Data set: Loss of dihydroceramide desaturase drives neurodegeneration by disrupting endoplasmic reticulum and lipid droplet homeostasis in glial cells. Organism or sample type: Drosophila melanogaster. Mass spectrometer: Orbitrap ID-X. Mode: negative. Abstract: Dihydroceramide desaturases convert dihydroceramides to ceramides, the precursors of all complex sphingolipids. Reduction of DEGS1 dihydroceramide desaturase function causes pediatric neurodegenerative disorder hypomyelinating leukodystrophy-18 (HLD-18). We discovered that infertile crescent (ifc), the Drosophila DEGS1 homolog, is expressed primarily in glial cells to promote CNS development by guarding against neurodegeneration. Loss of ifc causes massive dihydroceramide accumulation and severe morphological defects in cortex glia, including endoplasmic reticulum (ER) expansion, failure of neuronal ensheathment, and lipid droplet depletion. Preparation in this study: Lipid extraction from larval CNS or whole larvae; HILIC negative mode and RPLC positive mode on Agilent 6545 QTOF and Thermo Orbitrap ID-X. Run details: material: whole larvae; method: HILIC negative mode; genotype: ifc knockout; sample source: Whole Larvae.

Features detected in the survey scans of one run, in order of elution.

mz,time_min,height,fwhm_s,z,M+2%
128.035,15.67,9.1e4,10,-,-
112.052,15.67,4.2e4,6,-,-
114.936,15.67,1.9e4,13,-,-
156.946,15.68,1.8e5,6,-,-
87.009,15.70,1.7e4,96,-,-
119.025,15.71,3.2e4,19,-,-
113.036,15.74,2.5e4,3,-,-
88.041,15.75,7.6e4,3,-,-
91.030,15.75,4.6e4,15,-,-
135.045,15.75,3.7e4,10,-,-
116.072,15.77,1.9e4,12,-,-
128.035,15.78,8.7e4,4,-,-
157.052,15.78,1.8e4,8,-,-
130.041,15.78,1.3e4,14,-,-
123.902,15.79,2.3e4,62,-,-
94.981,15.80,1.6e5,7,-,-
112.052,15.80,4.0e4,8,-,-
113.036,15.80,2.4e4,3,-,-
156.946,15.81,1.8e5,14,-,-
92.025,15.81,1.9e4,21,-,-
91.022,15.84,1.4e5,10,-,-
132.020,15.84,1.5e4,33,-,-
157.052,15.85,1.8e4,4,-,-
119.025,15.88,3.4e4,10,-,-
92.025,15.89,1.9e4,6,-,-
130.087,15.93,4.2e4,6,-,-
82.030,15.93,2.9e4,8,-,-
116.072,15.93,1.8e4,4,-,-
113.036,15.95,2.6e4,15,-,-
94.981,15.96,1.7e5,11,-,-
94.993,15.96,3.9e4,4,-,-
